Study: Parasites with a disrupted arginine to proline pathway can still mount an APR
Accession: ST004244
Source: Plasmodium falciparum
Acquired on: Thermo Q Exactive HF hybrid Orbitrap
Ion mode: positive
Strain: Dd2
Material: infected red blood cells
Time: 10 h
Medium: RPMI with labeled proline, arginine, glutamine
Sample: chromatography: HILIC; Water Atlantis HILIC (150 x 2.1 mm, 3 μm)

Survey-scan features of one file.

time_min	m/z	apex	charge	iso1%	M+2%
2.53	228.195	1.1e7	1	17	1
2.53	198.185	7.3e6	-	-	-
2.55	198.185	1.1e7	1	14	1
2.57	196.170	4.4e6	-	-	-
2.59	198.185	6.9e6	-	-	-
2.59	196.170	4.4e6	-	-	-
2.61	124.087	2.5e7	-	-	-
2.66	198.185	5.7e6	-	-	-
2.69	171.149	5.3e6	1	10	-
2.69	198.185	5.7e6	-	-	-
2.71	124.087	2.5e7	-	-	-
2.71	198.185	5.9e6	-	-	-
2.73	124.087	2.5e7	-	-	-
2.73	196.170	4.3e6	-	-	-
2.76	124.087	2.5e7	-	-	-
2.80	124.087	2.4e7	1	6	-
2.84	124.087	2.5e7	-	-	-
2.89	355.063	2.1e7	1	20	2
2.89	616.175	5.5e6	1	40	-
2.91	214.089	2.0e7	-	-	-
2.93	124.087	2.5e7	1	6	-
2.93	198.185	5.9e6	1	13	-
2.97	124.087	2.6e7	1	7	-
3.05	124.087	2.5e7	-	-	-
3.05	267.097	5.4e6	-	-	-
3.07	198.185	6.0e6	1	13	1
3.08	124.087	2.6e7	-	-	-
3.09	124.087	2.6e7	-	-	-
3.09	267.097	5.9e6	-	-	-
3.14	267.097	6.6e6	1	13	-
3.16	198.185	5.7e6	-	-	-
3.17	124.087	2.6e7	1	7	-
3.20	124.087	2.6e7	-	-	-
3.22	198.185	6.2e6	-	-	-
3.23	124.087	2.2e7	-	-	-
3.24	267.097	5.1e6	-	-	-
3.26	186.222	5.1e6	1	14	1
3.26	124.087	2.5e7	-	-	-
3.29	198.185	5.4e6	-	-	-
3.37	198.185	4.6e6	-	-	-
3.38	214.089	2.0e7	-	-	-
3.39	124.087	2.1e7	1	6	-
3.40	198.185	5.0e6	-	-	-
3.41	651.145	4.7e6	-	-	-
3.42	124.087	2.1e7	1	6	-
3.46	616.175	7.0e7	1	40	8
3.46	669.179	5.0e7	1	42	32
3.46	652.152	1.1e7	1	34	-
3.46	614.180	4.5e6	-	-	-
3.48	124.087	2.0e7	-	-	-
3.51	198.185	4.8e6	-	-	-
3.53	198.185	4.5e6	-	-	-
3.54	124.087	1.1e7	-	-	-
3.56	198.185	4.7e6	-	-	-
3.56	124.087	9.5e6	-	-	-
3.57	124.087	9.5e6	-	-	-
3.58	114.091	1.5e7	-	-	-
3.60	114.091	1.6e7	-	-	-
3.61	124.087	1.2e7	-	-	-
3.63	214.089	1.9e7	-	-	-
3.63	114.091	2.5e7	-	-	-
3.64	114.091	2.7e7	-	-	-
3.65	114.091	3.1e7	-	-	-
3.65	124.087	1.4e7	1	5	-
3.70	198.185	5.0e6	-	-	-
3.70	114.091	3.9e7	-	-	-
3.73	124.087	1.8e7	1	8	-
3.74	114.091	4.0e7	1	0	-
3.74	124.087	2.0e7	1	7	-
3.74	198.185	5.3e6	-	-	-
3.74	114.091	3.3e7	1	0	-
3.75	124.087	1.9e7	1	7	-
3.75	214.089	1.7e7	-	-	-
3.79	124.087	2.3e7	1	7	-
3.79	186.222	6.7e6	1	13	-
3.79	198.185	5.5e6	1	11	-
3.80	114.091	1.9e7	1	5	-
3.80	124.087	2.2e7	1	7	-
3.81	114.091	1.4e7	1	7	-
3.81	214.089	2.0e7	-	-	-
3.82	198.185	5.0e6	-	-	-
3.84	186.222	7.4e6	-	-	-
3.85	124.087	2.3e7	-	-	-
3.85	198.185	5.4e6	-	-	-
3.86	124.087	2.2e7	1	7	-
3.88	124.087	2.2e7	-	-	-
3.89	123.055	6.1e6	1	4	-
3.91	124.087	2.2e7	-	-	-
3.93	124.087	2.2e7	1	7	-
3.96	123.056	7.4e6	1	1	-
3.98	123.055	8.0e6	-	-	-
3.99	124.087	2.2e7	1	6	-
4.02	198.185	5.3e6	-	-	-
4.03	214.089	2.0e7	-	-	-
4.07	198.185	5.1e6	-	-	-
4.09	124.087	2.0e7	-	-	-
4.13	124.087	1.7e7	1	8	-
4.14	186.222	1.3e7	-	-	-
4.16	124.087	2.0e7	-	-	-
4.17	124.087	2.0e7	-	-	-
4.19	198.185	4.9e6	1	13	1
4.20	124.087	1.9e7	-	-	-
4.23	124.087	1.9e7	-	-	-
4.23	186.221	1.7e7	-	-	-
4.23	198.185	5.0e6	-	-	-
4.28	124.087	1.9e7	-	-	-
4.28	186.221	2.1e7	-	-	-
4.30	124.087	1.7e7	-	-	-
4.30	198.185	4.4e6	-	-	-
4.30	214.089	2.3e7	-	-	-
4.31	186.221	2.2e7	-	-	-
4.32	198.185	4.8e6	-	-	-
4.33	124.087	1.8e7	-	-	-
4.36	186.221	2.6e7	-	-	-
4.38	124.087	1.8e7	-	-	-
4.38	198.185	4.9e6	-	-	-
4.42	198.185	4.8e6	-	-	-
4.46	298.096	7.3e6	-	-	-
4.49	124.087	1.7e7	1	6	-
4.49	198.185	4.6e6	-	-	-
4.51	198.185	4.8e6	-	-	-
4.52	186.221	3.9e7	-	-	-
4.52	124.087	1.6e7	1	6	-
4.54	198.185	4.8e6	-	-	-
4.56	198.185	4.7e6	-	-	-
4.60	214.089	3.9e7	1	11	5
4.60	124.087	1.4e7	-	-	-
4.63	198.185	4.6e6	-	-	-
4.64	186.221	4.9e7	1	12	1
4.64	124.087	1.2e7	-	-	-
4.65	214.089	3.7e7	-	-	-
4.66	124.087	1.1e7	-	-	-
4.69	186.221	6.3e7	1	12	-
4.71	601.518	4.6e6	-	-	-
4.72	124.087	8.4e6	-	-	-
4.73	603.534	7.0e6	1	42	7
4.74	124.087	8.3e6	1	8	-
4.76	577.518	4.4e6	1	40	8
4.77	186.221	8.3e7	-	-	-
4.77	288.289	1.6e7	-	-	-
4.77	198.185	4.4e6	-	-	-
4.79	124.087	8.1e6	-	-	-
4.80	130.159	4.6e6	-	-	-
4.80	124.087	7.6e6	-	-	-
4.81	360.361	1.7e7	1	26	3
4.83	332.330	2.9e8	1	25	3
4.84	124.087	6.9e6	-	-	-
4.85	214.089	4.0e7	1	1	-
4.86	304.299	2.9e8	1	23	3
4.89	186.221	2.2e8	1	13	1
4.89	316.320	9.0e6	1	21	2
4.90	187.225	2.0e7	1	9	-
4.91	130.159	6.6e6	-	-	-
4.92	288.289	3.5e7	1	19	1
4.92	124.087	5.6e6	-	-	-
4.94	198.185	4.5e6	-	-	-
4.95	130.159	5.5e6	-	-	-
4.96	130.159	7.2e6	-	-	-
4.96	124.087	5.5e6	-	-	-
4.96	137.046	5.2e6	-	-	-
4.98	137.046	2.7e7	-	-	-
4.99	124.087	4.7e6	-	-	-
5.03	137.046	1.0e8	1	0	-
5.04	137.046	1.1e8	1	6	-
5.07	137.046	6.7e7	1	5	-
5.17	124.087	5.4e6	-	-	-
5.18	792.573	4.7e6	1	49	-
5.19	577.518	2.6e7	1	41	8
5.19	603.534	2.5e7	1	44	-
5.19	601.518	1.3e7	1	41	-
5.19	575.503	9.1e6	1	41	-
5.19	605.550	8.9e6	1	45	11
5.19	599.503	5.9e6	1	42	-
5.19	766.557	4.5e6	1	45	-
5.22	137.046	1.0e7	-	-	-
5.26	137.046	8.2e6	-	-	-
5.29	198.185	4.9e6	-	-	-
5.29	214.089	3.3e7	-	-	-
5.32	124.087	4.9e6	-	-	-
5.35	124.087	4.7e6	-	-	-
5.36	198.185	5.3e6	-	-	-
5.39	198.185	5.6e6	-	-	-
5.48	214.089	3.6e7	-	-	-
5.48	198.185	6.0e6	-	-	-
5.52	198.185	5.8e6	-	-	-
5.57	152.057	1.1e7	1	6	-
5.57	752.557	9.9e6	1	49	13
5.57	198.185	5.5e6	-	-	-
5.59	724.526	4.4e6	1	45	11
5.60	152.057	1.9e7	1	6	-
5.61	214.089	3.1e7	-	-	-
5.61	768.552	6.5e6	1	48	12
5.63	198.185	5.1e6	-	-	-
5.64	766.536	7.3e6	1	47	-
5.64	740.521	1.2e7	1	48	-
5.65	738.506	4.7e6	1	50	-
5.66	745.556	6.3e6	-	-	-
5.68	744.552	1.4e7	-	-	-
5.68	742.537	9.1e6	1	45	-
5.68	746.568	7.1e6	1	45	11
5.70	304.299	3.9e7	1	23	2
5.71	198.185	4.7e6	-	-	-
5.71	718.536	2.7e7	1	41	10
5.73	716.521	1.3e7	1	44	-
5.73	714.505	5.9e6	1	41	-
5.74	690.505	5.7e6	1	41	-
5.75	198.185	5.0e6	1	14	-
5.77	198.185	5.5e6	1	14	-
5.77	214.089	2.7e7	-	-	-
5.79	332.330	8.8e6	1	25	3
5.79	300.289	4.8e6	1	20	2
5.80	198.185	5.6e6	1	14	-
5.81	346.309	2.0e7	1	26	3
5.81	368.424	8.4e6	1	27	-
5.84	304.299	1.5e7	1	23	3
5.85	198.185	5.7e6	-	-	-
5.86	198.185	5.6e6	-	-	-
5.89	316.320	7.3e6	1	20	2
5.91	318.278	1.5e7	1	22	-
5.91	198.185	5.8e6	-	-	-
5.91	288.289	1.8e7	-	-	-
5.95	198.185	5.8e6	-	-	-
5.98	288.289	3.0e7	1	19	2
5.98	348.325	1.5e7	1	25	3
5.99	130.159	5.2e6	-	-	-
6.00	198.185	5.9e6	-	-	-
6.00	196.169	4.3e6	1	13	-
6.01	214.089	3.2e7	1	0	-
6.01	130.159	1.2e7	-	-	-
6.02	186.221	5.1e7	1	1	1
6.02	187.225	6.8e6	1	7	-
6.05	130.159	3.7e7	1	9	-
6.05	198.185	5.8e6	1	14	1
6.08	320.294	1.9e7	1	23	2
6.08	130.159	2.3e7	1	0	-
6.09	112.050	7.8e6	1	5	1
6.09	244.092	6.2e6	1	11	-
6.10	288.289	1.8e7	-	-	-
6.11	112.050	8.5e6	-	-	-
6.11	244.092	6.6e6	-	-	-
6.12	198.185	5.7e6	-	-	-
6.12	306.242	6.0e6	1	20	2
6.13	130.159	8.1e6	-	-	-
6.16	198.185	5.8e6	-	-	-
6.20	130.159	7.3e6	1	0	-
6.20	112.050	8.7e6	1	4	-
6.20	198.185	5.9e6	1	13	-
6.22	112.050	7.4e6	-	-	-
6.24	292.226	8.1e6	1	19	2
6.24	198.185	5.8e6	-	-	-
6.33	198.185	5.6e6	-	-	-
6.37	186.222	1.6e7	-	-	-
6.37	198.185	5.9e6	1	14	-
6.38	278.211	1.1e7	1	18	1
6.51	198.185	5.6e6	-	-	-
6.56	198.185	5.9e6	1	14	-
6.60	264.195	1.1e7	1	18	1
6.61	198.185	5.6e6	1	14	-
6.61	124.087	4.3e6	-	-	-
6.64	198.185	5.4e6	-	-	-
6.70	782.567	3.4e7	1	48	-
6.71	214.089	2.5e7	-	-	-
6.72	780.552	9.9e6	1	47	-
6.73	788.612	9.1e7	1	45	12
6.73	786.598	7.9e7	1	47	-
6.73	784.583	3.6e7	1	48	-
6.76	774.599	1.5e7	1	47	12
6.76	772.583	5.0e6	1	47	-
6.77	763.592	4.4e6	1	15	-
6.78	84.508	7.1e6	-	-	-
6.78	84.509	4.6e6	-	-	-
6.79	760.582	2.7e8	1	45	12
6.79	758.567	7.4e7	-	-	-
6.79	84.508	7.6e6	-	-	-
6.81	759.571	3.4e7	-	-	-
6.81	746.568	2.1e7	1	45	22
6.81	756.552	1.5e7	1	43	-
6.81	763.600	6.2e6	1	33	6
6.84	734.568	9.2e7	1	44	11
6.84	732.552	4.9e7	1	45	-
6.84	730.537	8.2e6	1	42	-
6.85	720.553	9.4e6	1	42	11
6.86	704.521	7.6e6	1	42	-
6.86	706.537	2.0e7	1	42	10
6.88	186.222	6.5e6	-	-	-
6.89	214.089	2.7e7	-	-	-
6.90	198.185	4.6e6	-	-	-
6.92	214.089	2.4e7	-	-	-
6.93	128.131	7.7e6	-	-	-
6.94	174.136	4.2e7	1	10	1
6.95	186.221	6.9e6	1	14	-
6.95	198.185	4.4e6	-	-	-
6.96	138.128	1.2e7	1	11	-
6.96	250.180	7.5e6	-	-	-
6.97	138.128	1.3e7	1	11	1
6.97	250.180	8.0e6	1	16	-
7.00	198.185	4.7e6	1	13	-
7.00	186.221	6.8e6	1	14	-
7.03	214.089	2.2e7	-	-	-
7.03	198.185	4.9e6	1	13	-
7.05	186.222	6.5e6	1	0	-
7.05	622.443	6.1e6	1	36	7
7.07	214.089	2.4e7	-	-	-
7.08	152.107	6.2e6	1	10	-
7.08	198.185	4.8e6	-	-	-
7.14	214.089	2.2e7	-	-	-
7.15	198.185	4.5e6	-	-	-
7.17	132.102	5.4e6	1	7	1
7.17	214.089	1.9e7	-	-	-
7.17	132.102	6.1e6	1	7	-
7.17	198.185	4.4e6	-	-	-
7.19	186.221	6.2e6	-	-	-
7.20	214.089	2.2e7	-	-	-
7.22	214.089	2.0e7	-	-	-
7.22	198.185	4.5e6	1	14	-
7.24	186.221	6.5e6	1	14	-
7.25	186.221	6.7e6	1	14	-
7.25	198.185	4.8e6	-	-	-
7.27	214.089	2.2e7	-	-	-
7.32	198.185	4.4e6	-	-	-
7.35	703.573	3.4e7	1	45	10
7.35	725.555	7.3e6	1	44	9
7.36	198.185	4.6e6	1	13	1
7.40	214.089	2.5e7	-	-	-
7.40	236.164	5.5e6	-	-	-
7.41	236.164	8.9e6	1	16	1
7.42	90.976	4.1e7	-	-	-
7.42	226.951	2.2e8	1	3	-
7.42	90.976	6.7e7	-	-	-
7.42	158.964	5.0e7	-	-	-
7.44	90.976	9.2e7	-	-	-
7.45	158.964	7.7e7	-	-	-
7.45	227.954	1.3e7	-	-	-
7.46	90.977	9.9e7	-	-	-
7.47	90.977	1.2e8	1	0	-
7.48	226.951	3.9e8	1	3	1
7.48	158.964	8.6e7	1	3	1
7.48	430.913	7.4e7	1	7	2
7.48	362.925	6.9e7	1	6	2
7.48	498.901	4.2e7	1	8	3
7.48	294.938	3.0e7	-	-	-
7.48	566.888	2.9e7	1	10	4
7.48	634.875	2.0e7	1	12	-
7.48	702.862	1.7e7	1	12	-
7.48	770.849	1.4e7	-	-	-
7.48	736.856	4.5e6	1	11	-
7.48	90.976	1.2e8	1	0	1
7.50	90.976	1.0e8	-	-	-
7.51	90.977	9.9e7	-	-	-
7.51	227.954	1.2e7	-	-	-
7.52	90.977	1.1e8	-	-	-
7.55	90.977	6.2e7	-	-	-
7.58	227.954	4.4e6	-	-	-
7.59	90.977	4.0e7	-	-	-
7.62	142.948	5.0e6	-	-	-
7.63	170.100	4.9e6	1	5	-
7.63	126.137	9.1e6	1	6	-
7.63	232.917	8.8e6	-	-	-
7.63	198.185	4.4e6	1	13	-
7.64	142.948	2.2e7	-	-	-
7.65	226.951	5.4e7	-	-	-
7.65	322.886	5.1e6	1	3	-
7.66	222.149	1.8e7	1	14	1
7.67	164.930	3.3e7	1	0	1
7.67	232.917	1.2e7	-	-	-
7.67	186.222	8.4e6	1	11	-
7.67	300.904	6.1e6	1	3	2
7.67	284.888	5.5e6	-	-	-
7.67	254.899	5.1e6	1	1	-
7.67	142.948	3.2e7	-	-	-
7.67	90.977	2.0e7	-	-	-
7.67	262.906	7.6e6	-	-	-
7.69	254.899	4.3e6	-	-	-
7.70	158.964	1.1e7	-	-	-
7.72	232.917	8.0e6	-	-	-
7.73	108.084	5.7e6	-	-	-
7.75	108.084	6.7e6	-	-	-
7.75	198.185	4.9e6	-	-	-
7.75	90.977	1.3e7	-	-	-
7.77	242.925	5.2e6	-	-	-
7.78	180.904	5.1e6	-	-	-
7.78	198.185	4.4e6	1	1	-
7.79	242.925	8.2e6	-	-	-
7.80	122.925	1.1e7	-	-	-
7.80	242.925	8.3e6	1	4	7
7.80	153.077	6.4e6	-	-	-
7.80	180.904	5.5e6	-	-	-
7.82	258.899	8.1e6	1	4	1
7.82	196.878	4.8e6	-	-	-
7.82	274.873	6.3e6	1	4	22
7.83	122.925	2.0e7	1	1	15
7.83	258.899	8.2e6	-	-	-
7.85	122.925	1.4e7	-	-	-
7.87	510.355	4.7e6	1	25	4
7.88	188.068	6.2e6	-	-	-
7.90	150.112	1.2e7	1	0	1
7.90	172.094	4.8e6	1	6	1
7.90	198.185	4.7e6	-	-	-
7.99	198.185	4.9e6	-	-	-
8.01	198.185	4.8e6	-	-	-
